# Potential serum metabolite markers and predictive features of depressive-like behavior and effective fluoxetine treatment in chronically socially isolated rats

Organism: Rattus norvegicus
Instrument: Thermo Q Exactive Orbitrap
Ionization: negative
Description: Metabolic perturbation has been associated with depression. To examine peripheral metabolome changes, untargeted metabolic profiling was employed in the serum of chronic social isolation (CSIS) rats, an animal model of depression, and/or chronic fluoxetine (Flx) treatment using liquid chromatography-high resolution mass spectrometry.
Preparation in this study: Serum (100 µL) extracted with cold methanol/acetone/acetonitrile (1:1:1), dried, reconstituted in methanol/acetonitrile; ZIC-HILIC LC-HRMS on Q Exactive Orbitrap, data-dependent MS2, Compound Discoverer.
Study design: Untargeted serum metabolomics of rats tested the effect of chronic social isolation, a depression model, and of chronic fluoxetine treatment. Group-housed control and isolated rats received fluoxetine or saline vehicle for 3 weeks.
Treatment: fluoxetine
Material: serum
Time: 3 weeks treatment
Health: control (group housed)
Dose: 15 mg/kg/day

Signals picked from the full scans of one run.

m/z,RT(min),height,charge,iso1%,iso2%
155.0127,2.44,7.0e4,-,-,-
218.0214,2.44,6.2e4,-,-,-
349.0024,2.44,5.9e4,-,-,-
239.0597,2.44,5.5e4,-,-,-
290.0702,2.44,3.4e4,-,-,-
157.0127,2.44,2.6e4,-,-,-
253.0556,2.44,1.8e4,-,-,-
230.0213,2.44,1.2e4,-,-,-
146.0470,2.50,5.3e5,-,-,-
202.0728,2.50,2.1e5,-,-,-
187.0427,2.50,1.7e5,-,-,-
108.0467,2.50,1.5e5,-,-,-
259.1297,2.50,1.4e5,-,-,-
116.0519,2.50,1.3e5,-,-,-
363.0755,2.50,1.1e5,-,-,-
249.0075,2.50,8.1e4,-,-,-
195.8114,2.50,7.7e4,-,-,-
197.8086,2.50,6.9e4,-,-,-
73.9707,2.50,5.9e4,-,-,-
190.9662,2.50,4.5e4,-,-,-
186.0463,2.50,4.1e4,-,-,-
337.0750,2.50,4.1e4,-,-,-
135.8958,2.50,3.6e4,-,-,-
160.8430,2.50,3.1e4,-,-,-
247.0281,2.50,3.1e4,-,-,-
258.0080,2.50,3.0e4,-,-,-
262.0172,2.50,2.5e4,-,-,-
200.0572,2.50,2.2e4,-,-,-
144.9607,2.50,1.1e4,-,-,-
635.4532,2.55,3.0e5,1,39,10
75.0089,2.55,3.0e5,-,-,-
102.0207,2.55,1.6e5,-,-,-
136.8928,2.55,7.9e4,-,-,-
179.0391,2.55,5.1e4,-,-,-
220.0653,2.55,5.0e4,-,-,-
98.0257,2.55,4.9e4,-,-,-
698.4496,2.55,4.3e4,-,-,-
87.0066,2.55,4.0e4,-,-,-
148.9924,2.55,3.2e4,-,-,-
262.9865,2.55,3.1e4,-,-,-
249.0981,2.55,3.0e4,-,-,-
275.0230,2.55,2.1e4,-,-,-
210.0235,2.61,5.4e5,-,-,-
218.0132,2.61,4.0e5,-,-,-
71.0139,2.61,1.8e5,-,-,-
670.4175,2.61,1.5e5,1,42,-
496.2735,2.61,1.4e5,1,21,-
725.4497,2.61,7.3e4,-,-,-
205.0359,2.61,6.1e4,-,-,-
395.0078,2.61,5.0e4,-,-,-
154.9973,2.61,1.6e4,-,-,-
320.1536,2.61,1.6e4,-,-,-
249.0613,2.61,1.5e4,-,-,-
156.0677,2.61,1.2e4,-,-,-
227.0679,2.67,5.2e5,-,-,-
263.0439,2.67,4.6e5,-,-,-
256.0650,2.67,1.8e5,-,-,-
290.0629,2.67,1.7e5,-,-,-
315.0834,2.67,1.2e5,-,-,-
605.4059,2.67,1.2e5,-,-,-
204.0882,2.67,8.9e4,-,-,-
233.1033,2.67,7.6e4,-,-,-
125.0256,2.67,5.7e4,-,-,-
206.9775,2.67,5.5e4,-,-,-
111.0214,2.67,4.6e4,-,-,-
160.0084,2.67,3.5e4,-,-,-
203.0203,2.67,3.0e4,-,-,-
538.3201,2.67,2.8e4,-,-,-
345.1017,2.67,2.2e4,-,-,-
172.0413,2.67,2.0e4,-,-,-
615.3674,2.72,4.1e5,1,30,32
642.3863,2.72,3.6e5,1,38,-
745.4207,2.72,2.3e5,-,-,-
102.0571,2.72,1.3e5,-,-,-
120.0395,2.72,1.3e5,-,-,-
203.9977,2.72,7.3e4,-,-,-
309.1015,2.72,3.3e4,-,-,-
137.0368,2.78,4.4e5,-,-,-
577.3743,2.78,3.0e5,-,-,-
242.0130,2.78,2.8e5,-,-,-
189.0583,2.78,2.3e5,-,-,-
174.0779,2.78,2.1e5,-,-,-
177.0413,2.78,1.9e5,-,-,-
587.3357,2.78,1.3e5,-,-,-
168.0675,2.78,1.2e5,-,-,-
271.1299,2.78,1.1e5,-,-,-
145.0517,2.78,1.1e5,-,-,-
124.0780,2.78,9.5e4,-,-,-
205.0722,2.78,9.2e4,-,-,-
105.0205,2.78,6.7e4,-,-,-
203.0568,2.78,6.1e4,-,-,-
209.0494,2.78,4.7e4,-,-,-
159.0309,2.78,4.1e4,-,-,-
288.0006,2.78,4.1e4,-,-,-
159.0672,2.78,3.7e4,-,-,-
173.0464,2.78,2.8e4,-,-,-
275.1137,2.78,2.8e4,-,-,-
122.0624,2.78,2.6e4,-,-,-
181.0184,2.78,2.4e4,-,-,-
389.2180,2.78,2.3e4,-,-,-
303.1084,2.78,2.3e4,-,-,-
103.0411,2.83,5.4e5,-,-,-
243.0640,2.83,4.0e5,-,-,-
202.0728,2.83,2.1e5,1,14,-
398.1012,2.83,1.8e5,-,-,-
708.4330,2.83,1.6e5,1,31,-
234.0621,2.83,1.5e5,-,-,-
245.0612,2.83,1.3e5,-,-,-
161.0228,2.83,1.1e5,-,-,-
549.3427,2.83,7.7e4,-,-,-
806.4176,2.83,7.6e4,-,-,-
162.8950,2.83,7.3e4,-,-,-
80.9656,2.83,7.1e4,-,-,-
151.0411,2.83,6.2e4,-,-,-
400.0976,2.83,5.0e4,-,-,-
237.0619,2.83,4.4e4,-,-,-
93.0100,2.83,3.8e4,-,-,-
190.0517,2.83,3.8e4,-,-,-
223.0651,2.83,3.7e4,-,-,-
156.0314,2.83,3.4e4,-,-,-
187.0078,2.83,2.7e4,-,-,-
69.0094,2.83,2.1e4,-,-,-
362.1644,2.83,1.8e4,-,-,-
194.0827,2.83,1.3e4,-,-,-
347.1168,2.89,3.8e5,1,16,-
91.0043,2.89,3.8e5,-,-,-
133.0307,2.89,3.1e5,-,-,-
494.2579,2.89,2.9e5,1,41,-
253.0928,2.89,2.7e5,-,-,-
611.0689,2.89,2.6e5,-,-,-
178.0279,2.89,2.4e5,-,-,-
680.4021,2.89,2.2e5,-,-,-
164.0130,2.89,1.8e5,-,-,-
200.0206,2.89,1.7e5,-,-,-
564.0790,2.89,1.7e5,-,-,-
153.0204,2.89,1.5e5,-,-,-
254.0129,2.89,1.4e5,-,-,-
146.0622,2.89,1.3e5,-,-,-
352.1225,2.89,1.3e5,-,-,-
247.0280,2.89,1.3e5,-,-,-
208.0656,2.89,1.3e5,-,-,-
169.0184,2.89,1.3e5,-,-,-
132.8690,2.89,1.3e5,-,-,-
778.3834,2.89,1.2e5,-,-,-
825.3736,2.89,9.1e4,-,-,-
134.8663,2.89,9.0e4,-,-,-
160.8978,2.89,7.7e4,-,-,-
128.0430,2.89,7.0e4,-,-,-
523.3271,2.89,6.9e4,-,-,-
166.0099,2.89,6.8e4,-,-,-
68.2532,2.89,6.5e4,-,-,-
232.9762,2.89,6.1e4,-,-,-
157.8729,2.89,5.4e4,-,-,-
185.9945,2.89,4.5e4,-,-,-
79.9563,2.89,4.3e4,-,-,-
225.0619,2.89,3.9e4,-,-,-
174.0415,2.89,3.7e4,-,-,-
244.0462,2.89,3.1e4,-,-,-
231.0624,2.89,2.9e4,-,-,-
128.0524,2.89,2.3e4,-,-,-
414.1133,2.89,2.2e4,-,-,-
292.1222,2.89,2.2e4,-,-,-
134.0007,2.89,2.0e4,-,-,-
333.1193,2.89,2.0e4,-,-,-
309.1739,2.89,1.8e4,-,-,-
174.0570,2.89,1.6e4,-,-,-
159.8703,2.89,1.3e4,-,-,-
134.0385,2.94,4.5e5,-,-,-
464.3013,2.94,3.1e5,1,28,-
456.0605,2.94,2.1e5,-,-,-
279.0598,2.94,1.9e5,1,14,-
467.0224,2.94,1.8e5,-,-,-
227.9611,2.94,1.6e5,-,-,-
273.0230,2.94,1.2e5,-,-,-
129.0336,2.94,1.1e5,-,-,-
188.9504,2.94,1.0e5,-,-,-
108.0467,2.94,8.4e4,-,-,-
248.0775,2.94,8.1e4,-,-,-
229.0176,2.94,8.0e4,-,-,-
155.8752,2.94,7.5e4,-,-,-
188.0571,2.94,7.5e4,-,-,-
426.0498,2.94,6.1e4,-,-,-
263.0916,2.94,5.0e4,-,-,-
149.0617,2.94,4.7e4,-,-,-
79.9569,2.94,4.2e4,-,-,-
164.8918,2.94,2.9e4,-,-,-
136.8641,2.94,2.8e4,-,-,-
170.0467,2.94,2.5e4,-,-,-
82.0302,2.94,2.5e4,-,-,-
199.0078,2.94,1.9e4,-,-,-
120.0397,3.00,4.8e5,-,-,-
187.0255,3.00,4.2e5,1,7,-
258.0080,3.00,3.1e5,-,-,-
162.0571,3.00,2.0e5,-,-,-
128.0405,3.00,1.9e5,-,-,-
190.0728,3.00,1.9e5,-,-,-
484.0011,3.00,1.8e5,-,-,-
213.0271,3.00,1.4e5,-,-,-
489.1183,3.00,8.5e4,-,-,-
237.0442,3.00,7.8e4,-,-,-
